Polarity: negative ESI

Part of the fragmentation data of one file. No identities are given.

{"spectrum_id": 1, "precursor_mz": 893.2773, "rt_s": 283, "peak_list": {"216.0069": 1.000, "614.3403": 0.205, "372.8265": 0.204, "202.0688": 0.173}}

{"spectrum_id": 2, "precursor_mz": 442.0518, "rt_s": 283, "peak_list": {"396.0472": 1.000, "91.9312": 0.304, "308.0305": 0.254, "215.8554": 0.239, "414.0586": 0.229, "264.0049": 0.215, "107.9260": 0.202, "90.9232": 0.181, "266.0181": 0.102, "394.0310": 0.101}}

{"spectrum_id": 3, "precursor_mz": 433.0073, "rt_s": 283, "peak_list": {"215.8664": 1.000, "56.9121": 0.240, "116.9294": 0.224, "210.3227": 0.219, "130.5640": 0.170}}

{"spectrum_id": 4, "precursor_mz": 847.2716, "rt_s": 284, "peak_list": {"215.8683": 1.000, "263.1294": 0.221, "787.5605": 0.214, "287.2312": 0.210, "125.8405": 0.195, "116.0969": 0.175}}

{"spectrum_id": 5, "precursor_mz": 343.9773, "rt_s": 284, "peak_list": {"150.0418": 1.000, "99.9256": 0.410, "115.9205": 0.349, "116.9285": 0.339, "100.9258": 0.331, "133.0151": 0.313, "116.9209": 0.272, "117.9282": 0.230, "216.7459": 0.208, "181.0498": 0.120}}

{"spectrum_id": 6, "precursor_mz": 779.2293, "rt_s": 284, "peak_list": {"217.2813": 1.000, "191.5832": 0.458, "639.7673": 0.434, "54.6570": 0.414, "183.0775": 0.408, "126.6924": 0.397, "323.4785": 0.389, "199.8348": 0.388}}

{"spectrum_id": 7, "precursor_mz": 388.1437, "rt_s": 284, "peak_list": {"71.0139": 1.000, "59.0138": 0.835, "226.0821": 0.798, "319.9789": 0.771, "109.9649": 0.666, "100.0536": 0.582}}

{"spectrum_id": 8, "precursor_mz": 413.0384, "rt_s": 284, "peak_list": {"96.9602": 1.000, "93.0346": 0.489, "153.0193": 0.458, "109.0300": 0.371, "303.8485": 0.329, "301.2203": 0.316}}

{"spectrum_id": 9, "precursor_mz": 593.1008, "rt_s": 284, "peak_list": {"428.0152": 1.000, "116.9280": 0.220, "207.9929": 0.189, "107.9259": 0.136, "193.9774": 0.130, "429.0131": 0.116, "161.9361": 0.109, "224.9588": 0.087, "460.0056": 0.075, "91.9317": 0.073}}

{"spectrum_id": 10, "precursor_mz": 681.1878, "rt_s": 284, "peak_list": {"215.9635": 1.000, "489.2132": 0.191, "448.1808": 0.189, "477.5279": 0.173}}

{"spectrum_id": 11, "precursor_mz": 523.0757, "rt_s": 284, "peak_list": {"216.1501": 1.000, "168.4060": 0.195, "231.6926": 0.189, "242.9517": 0.189, "96.7290": 0.188, "140.9475": 0.184, "52.7142": 0.181, "68.3038": 0.181, "70.1706": 0.181}}

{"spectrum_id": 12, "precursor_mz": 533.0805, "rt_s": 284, "peak_list": {"533.0826": 1.000, "217.1202": 0.707, "90.9330": 0.441, "141.9119": 0.242, "283.7405": 0.208, "97.0259": 0.202}}

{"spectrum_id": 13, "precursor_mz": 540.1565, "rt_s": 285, "peak_list": {"61.9882": 1.000, "78.9591": 0.410, "158.9246": 0.189, "405.1542": 0.181, "123.0446": 0.172, "61.0506": 0.147, "105.8649": 0.143, "81.0816": 0.143, "255.1788": 0.139}}

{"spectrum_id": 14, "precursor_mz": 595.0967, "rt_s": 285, "peak_list": {"116.9283": 1.000, "99.9256": 0.067}}

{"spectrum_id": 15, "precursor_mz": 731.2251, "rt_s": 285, "peak_list": {"215.7654": 1.000, "499.7063": 0.235, "595.4822": 0.224, "556.9320": 0.219, "83.1086": 0.200, "51.0489": 0.180, "62.0623": 0.170}}

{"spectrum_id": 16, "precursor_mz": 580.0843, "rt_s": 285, "peak_list": {"216.1532": 1.000, "149.6298": 0.189, "425.4871": 0.188, "72.3191": 0.182, "51.6425": 0.172}}

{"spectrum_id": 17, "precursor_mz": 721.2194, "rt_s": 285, "peak_list": {"215.8253": 1.000, "261.0374": 0.166, "82.9241": 0.157, "102.0980": 0.156}}

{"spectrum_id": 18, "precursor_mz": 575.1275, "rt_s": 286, "peak_list": {"96.9598": 1.000, "215.8958": 0.066}}

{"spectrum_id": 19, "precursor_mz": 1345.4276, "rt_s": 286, "peak_list": {"215.8035": 1.000, "215.7788": 0.423, "147.0688": 0.257, "953.7834": 0.227, "510.5433": 0.222, "213.2652": 0.210, "191.8847": 0.204, "124.1318": 0.196}}

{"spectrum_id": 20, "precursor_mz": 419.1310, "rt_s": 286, "peak_list": {"125.0355": 1.000, "59.0138": 0.867, "111.0194": 0.820, "71.0133": 0.554, "184.0603": 0.476, "177.9297": 0.419, "113.1225": 0.413, "111.9800": 0.386, "164.0207": 0.366}}

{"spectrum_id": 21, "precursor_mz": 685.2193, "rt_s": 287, "peak_list": {"216.3771": 1.000, "104.1820": 0.220, "543.7369": 0.216, "162.7389": 0.204, "147.3530": 0.201, "58.3638": 0.198}}

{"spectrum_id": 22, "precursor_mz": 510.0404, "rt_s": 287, "peak_list": {"216.9505": 1.000, "148.0403": 0.380, "371.6939": 0.305, "394.7111": 0.292, "118.1358": 0.288, "304.2801": 0.284}}

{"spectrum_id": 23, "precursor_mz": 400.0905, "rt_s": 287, "peak_list": {"400.0905": 1.000, "99.9252": 0.995, "50.9343": 0.762, "314.7696": 0.670, "87.0078": 0.650, "84.9073": 0.566}}

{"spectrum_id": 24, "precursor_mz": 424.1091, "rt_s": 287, "peak_list": {"61.9883": 1.000, "217.1159": 0.179, "303.8368": 0.043}}

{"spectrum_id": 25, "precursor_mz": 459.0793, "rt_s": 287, "peak_list": {"96.9598": 1.000, "116.9283": 0.684, "175.0399": 0.646, "151.0399": 0.614, "96.9692": 0.535, "59.0135": 0.530, "113.0243": 0.491, "115.9202": 0.490, "123.0453": 0.395, "413.1625": 0.342}}

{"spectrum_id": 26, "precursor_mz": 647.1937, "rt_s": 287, "peak_list": {"220.0327": 1.000, "509.7044": 0.929, "294.9254": 0.865, "117.0376": 0.772, "81.1082": 0.771}}

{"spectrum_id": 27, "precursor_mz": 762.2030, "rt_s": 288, "peak_list": {"216.0345": 1.000, "166.9932": 0.202, "580.1764": 0.199, "741.3270": 0.196, "372.2233": 0.190, "139.0016": 0.159}}

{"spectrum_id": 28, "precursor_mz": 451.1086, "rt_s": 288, "peak_list": {"89.0245": 1.000, "88.9880": 0.407, "216.9762": 0.196, "60.9930": 0.067, "372.0639": 0.050, "172.1787": 0.049}}

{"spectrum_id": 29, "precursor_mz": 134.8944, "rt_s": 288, "peak_list": {"134.8945": 1.000, "51.9808": 0.828, "68.6394": 0.723, "71.1249": 0.688, "53.6113": 0.686, "115.6267": 0.667, "84.2369": 0.645}}

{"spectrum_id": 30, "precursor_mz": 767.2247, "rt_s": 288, "peak_list": {"215.9909": 1.000, "671.6777": 0.239, "83.4100": 0.198, "341.1556": 0.195, "170.4973": 0.184, "164.3676": 0.181, "137.7071": 0.168, "66.7901": 0.167, "195.6492": 0.163, "54.6074": 0.145}}

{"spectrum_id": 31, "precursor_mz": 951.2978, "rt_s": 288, "peak_list": {"216.2066": 1.000, "614.5228": 0.204, "881.8382": 0.203, "279.9312": 0.192}}

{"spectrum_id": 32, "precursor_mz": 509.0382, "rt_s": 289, "peak_list": {"265.0326": 1.000, "218.9724": 0.733, "509.0338": 0.550, "206.9730": 0.503, "111.0085": 0.481, "465.0446": 0.438, "93.0342": 0.272, "224.9836": 0.225, "87.0084": 0.207, "220.9889": 0.198}}

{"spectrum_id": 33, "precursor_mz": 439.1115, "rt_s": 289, "peak_list": {"115.9204": 1.000, "230.0435": 0.865, "116.9281": 0.342, "99.9259": 0.174, "149.0241": 0.146, "144.9889": 0.145, "204.0637": 0.133, "72.0091": 0.105}}

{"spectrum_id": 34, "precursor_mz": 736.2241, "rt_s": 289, "peak_list": {"56.9770": 1.000, "276.1217": 0.913, "190.8613": 0.847, "111.8880": 0.820}}

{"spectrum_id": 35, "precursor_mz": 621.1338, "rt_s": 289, "peak_list": {"216.0284": 1.000, "96.9599": 0.790, "146.0692": 0.196, "133.0086": 0.189}}

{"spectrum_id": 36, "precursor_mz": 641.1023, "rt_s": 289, "peak_list": {"216.0200": 1.000, "479.9393": 0.220, "55.1950": 0.184, "109.5926": 0.181, "66.5330": 0.177, "124.2530": 0.173, "62.0481": 0.171, "56.8517": 0.158, "66.5798": 0.139}}

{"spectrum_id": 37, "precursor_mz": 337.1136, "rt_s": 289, "peak_list": {"78.9589": 1.000, "111.0190": 0.340, "225.0173": 0.194, "99.9252": 0.190, "59.0135": 0.171, "84.9646": 0.139, "159.0654": 0.138, "86.0214": 0.133, "216.2704": 0.133}}

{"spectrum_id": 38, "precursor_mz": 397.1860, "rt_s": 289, "peak_list": {"397.1862": 1.000, "96.9601": 0.629, "353.1973": 0.364, "171.8884": 0.235, "154.8951": 0.195, "170.8902": 0.152, "155.8931": 0.137, "169.8827": 0.075, "78.9595": 0.067, "309.9568": 0.048}}

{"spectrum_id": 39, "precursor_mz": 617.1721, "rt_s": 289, "peak_list": {"217.2311": 1.000, "54.9991": 0.337, "74.9709": 0.321, "291.0497": 0.321, "63.0405": 0.306, "386.7590": 0.299}}

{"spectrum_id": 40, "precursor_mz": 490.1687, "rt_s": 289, "peak_list": {"191.0559": 1.000, "116.9282": 0.074, "85.0295": 0.064, "353.0876": 0.063, "135.0448": 0.045}}

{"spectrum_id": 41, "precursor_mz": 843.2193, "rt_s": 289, "peak_list": {"215.9619": 1.000, "183.2493": 0.223, "442.4404": 0.184, "216.7016": 0.172, "71.3680": 0.171, "63.2157": 0.160, "62.9092": 0.160}}

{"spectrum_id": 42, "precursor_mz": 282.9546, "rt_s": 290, "peak_list": {"115.9209": 1.000, "151.0258": 0.897, "99.9261": 0.533, "216.2512": 0.294, "216.2262": 0.244, "238.9661": 0.170, "105.9349": 0.118, "236.2954": 0.115, "108.0200": 0.109, "96.9592": 0.099}}

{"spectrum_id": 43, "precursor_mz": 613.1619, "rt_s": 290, "peak_list": {"216.0269": 1.000, "72.1716": 0.238, "61.7959": 0.207, "69.1192": 0.205, "117.0135": 0.201, "159.7815": 0.200, "60.9385": 0.186, "57.0912": 0.169}}

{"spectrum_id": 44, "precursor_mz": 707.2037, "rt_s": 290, "peak_list": {"215.8749": 1.000, "354.9330": 0.211, "568.9635": 0.199, "52.9241": 0.151}}

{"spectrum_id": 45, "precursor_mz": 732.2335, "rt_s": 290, "peak_list": {"215.9901": 1.000, "52.9797": 0.227, "209.0871": 0.223, "624.9088": 0.212, "186.0999": 0.211}}

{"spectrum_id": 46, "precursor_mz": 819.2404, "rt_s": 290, "peak_list": {"219.7836": 1.000, "145.1677": 0.585, "315.6662": 0.560, "284.2968": 0.559, "61.9569": 0.531, "58.9121": 0.500}}

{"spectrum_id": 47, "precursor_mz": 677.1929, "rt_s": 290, "peak_list": {"215.7575": 1.000, "375.9553": 0.202, "446.5248": 0.189, "209.9171": 0.184, "62.9152": 0.167}}

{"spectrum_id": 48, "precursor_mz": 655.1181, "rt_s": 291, "peak_list": {"216.1540": 1.000, "164.0387": 0.214, "138.8347": 0.213, "243.8442": 0.197}}

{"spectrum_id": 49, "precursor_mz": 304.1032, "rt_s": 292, "peak_list": {"116.9283": 1.000, "99.9256": 0.520, "115.9203": 0.385, "219.9130": 0.289, "116.9203": 0.224, "117.9286": 0.198, "100.9255": 0.188, "161.0443": 0.176, "219.8925": 0.165, "293.9851": 0.161}}

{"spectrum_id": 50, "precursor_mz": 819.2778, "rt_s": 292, "peak_list": {"209.8958": 1.000, "403.4028": 0.955, "111.1521": 0.706, "74.9909": 0.636}}

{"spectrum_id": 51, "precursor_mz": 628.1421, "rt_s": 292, "peak_list": {"216.3586": 1.000, "64.5922": 0.244, "65.4114": 0.194, "57.5925": 0.186, "79.5331": 0.185, "68.2674": 0.183, "168.8109": 0.177, "145.7395": 0.171}}

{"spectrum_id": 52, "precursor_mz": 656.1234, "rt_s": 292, "peak_list": {"166.9270": 1.000, "226.2734": 0.978, "153.0652": 0.892, "126.9480": 0.842, "324.9570": 0.840, "289.3386": 0.812}}

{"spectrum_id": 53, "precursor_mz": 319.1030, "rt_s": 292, "peak_list": {"215.9341": 1.000, "161.0448": 0.258, "262.1709": 0.209, "71.0140": 0.204, "199.8491": 0.201, "275.7877": 0.170, "58.0267": 0.158}}

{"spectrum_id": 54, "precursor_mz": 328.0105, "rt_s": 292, "peak_list": {"96.9600": 1.000}}

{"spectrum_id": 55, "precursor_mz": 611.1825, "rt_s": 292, "peak_list": {"215.8637": 1.000, "215.8392": 0.423, "115.2063": 0.268, "67.7371": 0.259, "51.5123": 0.256}}

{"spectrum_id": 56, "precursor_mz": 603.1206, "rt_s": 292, "peak_list": {"113.0245": 1.000, "237.0415": 0.945, "149.0596": 0.840, "175.0246": 0.826, "116.9287": 0.817, "476.1837": 0.790, "150.0563": 0.734, "384.3778": 0.587, "71.0139": 0.574, "417.1241": 0.563}}

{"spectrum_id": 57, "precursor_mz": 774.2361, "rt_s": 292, "peak_list": {"216.0241": 1.000, "112.7211": 0.226, "296.3853": 0.199, "225.6019": 0.188, "153.6479": 0.183, "425.6287": 0.182, "159.1347": 0.181, "269.6841": 0.174, "56.2622": 0.173, "64.7422": 0.167}}

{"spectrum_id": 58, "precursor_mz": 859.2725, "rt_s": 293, "peak_list": {"216.0688": 1.000, "686.6971": 0.223, "641.7132": 0.202, "148.1363": 0.181}}

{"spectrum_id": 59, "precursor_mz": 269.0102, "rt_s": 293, "peak_list": {"223.0048": 1.000, "91.9313": 0.878, "90.9234": 0.684, "266.9944": 0.532, "115.9201": 0.506, "164.0714": 0.501, "72.0092": 0.488, "224.7566": 0.417, "266.0313": 0.340, "99.9260": 0.336}}

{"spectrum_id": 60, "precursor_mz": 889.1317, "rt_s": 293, "peak_list": {"216.0025": 1.000, "461.6672": 0.217, "563.8141": 0.213, "126.0865": 0.191, "239.1906": 0.191, "315.9460": 0.185, "315.0143": 0.183, "114.0821": 0.179, "567.5159": 0.171}}
